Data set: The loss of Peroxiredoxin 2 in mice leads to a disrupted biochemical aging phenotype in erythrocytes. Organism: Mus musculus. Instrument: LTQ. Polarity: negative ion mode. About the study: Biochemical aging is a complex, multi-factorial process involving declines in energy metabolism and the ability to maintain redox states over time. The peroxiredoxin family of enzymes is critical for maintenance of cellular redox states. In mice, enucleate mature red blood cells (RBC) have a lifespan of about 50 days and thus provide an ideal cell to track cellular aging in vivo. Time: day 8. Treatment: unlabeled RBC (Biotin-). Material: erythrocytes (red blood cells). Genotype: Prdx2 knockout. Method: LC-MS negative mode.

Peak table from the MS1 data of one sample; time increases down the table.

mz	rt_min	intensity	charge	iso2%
202.2	6.34	4.6e3	-	-
416.9	6.34	4.4e3	-	-
442.3	6.34	3.8e3	-	-
576.7	6.34	2.9e3	-	-
481.9	6.34	2.8e3	-	-
433.4	6.34	2.5e3	-	-
501.8	6.34	2.5e3	-	-
443.5	6.34	2.4e3	-	-
411.3	6.34	2.3e3	-	-
370.2	6.34	2.0e3	-	-
512.6	6.34	1.9e3	-	-
359.7	6.34	1.8e3	-	-
575.4	6.34	1.5e3	-	-
233.2	6.35	5.9e3	-	-
274.4	6.35	5.5e3	-	-
273.6	6.35	4.6e3	-	-
468.3	6.35	3.1e3	-	-
448.5	6.35	2.9e3	-	-
502.6	6.35	2.6e3	-	-
323.3	6.35	2.5e3	-	-
289.2	6.35	2.4e3	-	-
579.6	6.35	2.0e3	-	-
432.5	6.35	2.0e3	-	-
498.5	6.35	1.7e3	-	-
573.7	6.35	1.7e3	-	-
646.4	6.35	1.4e3	-	-
228.3	6.35	1.5e4	-	-
386.5	6.35	7.6e3	1	-
326.8	6.35	6.4e3	-	-
329.8	6.35	4.6e3	-	-
302.5	6.35	4.4e3	-	-
429.5	6.35	4.4e3	-	-
535.2	6.35	4.0e3	-	-
412.6	6.35	3.7e3	-	-
491.0	6.35	3.5e3	-	-
508.6	6.35	3.3e3	-	-
546.4	6.35	3.3e3	-	-
355.0	6.35	3.0e3	-	-
335.5	6.35	2.4e3	-	-
425.8	6.35	2.1e3	-	-
799.9	6.35	2.0e3	-	-
670.1	6.35	2.0e3	-	-
758.6	6.35	1.6e3	-	-
393.6	6.35	1.5e3	-	-
553.5	6.35	1.4e3	-	-
216.3	6.36	6.3e3	-	-
338.3	6.36	6.0e3	-	-
394.5	6.36	4.5e3	-	-
346.8	6.36	3.8e3	-	-
484.8	6.36	3.4e3	1	-
352.3	6.36	3.4e3	-	-
238.1	6.36	3.3e3	-	-
379.3	6.36	3.2e3	-	-
451.6	6.36	3.1e3	-	-
350.6	6.36	2.9e3	-	-
389.6	6.36	2.9e3	-	-
240.2	6.36	2.8e3	-	-
504.5	6.36	2.4e3	-	-
496.0	6.36	2.3e3	-	-
582.5	6.36	1.6e3	-	-
785.4	6.36	1.4e3	-	-
250.3	6.36	6.7e3	-	-
398.0	6.36	3.4e3	-	-
401.8	6.36	3.3e3	-	-
482.5	6.36	3.1e3	-	-
427.4	6.36	2.9e3	-	-
431.8	6.36	2.7e3	-	-
441.7	6.36	2.6e3	-	-
461.3	6.36	2.5e3	-	-
545.7	6.36	2.0e3	-	-
606.6	6.36	1.8e3	-	-
700.5	6.36	1.7e3	-	-
530.2	6.36	1.5e3	-	-
258.8	6.37	1.1e4	-	-
398.9	6.37	6.7e3	-	-
380.7	6.37	3.9e3	-	-
342.5	6.37	3.1e3	-	-
357.5	6.37	3.0e3	-	-
341.0	6.37	2.6e3	-	-
510.8	6.37	2.6e3	1	-
478.1	6.37	2.4e3	-	-
671.2	6.37	2.4e3	-	-
374.5	6.37	2.1e3	-	-
459.3	6.37	2.0e3	-	-
390.6	6.37	1.7e3	-	-
494.8	6.37	1.5e3	-	-
614.8	6.37	1.5e3	-	-
252.5	6.38	1.4e4	-	-
251.2	6.38	8.0e3	-	-
400.0	6.38	7.3e3	-	-
307.5	6.38	3.8e3	-	-
274.1	6.38	3.1e3	-	-
351.6	6.38	3.0e3	-	-
428.1	6.38	2.4e3	-	-
456.4	6.38	2.2e3	-	-
332.0	6.38	2.2e3	-	-
489.5	6.38	2.2e3	-	-
416.5	6.38	2.1e3	-	-
405.0	6.38	2.1e3	-	-
462.0	6.38	2.0e3	-	-
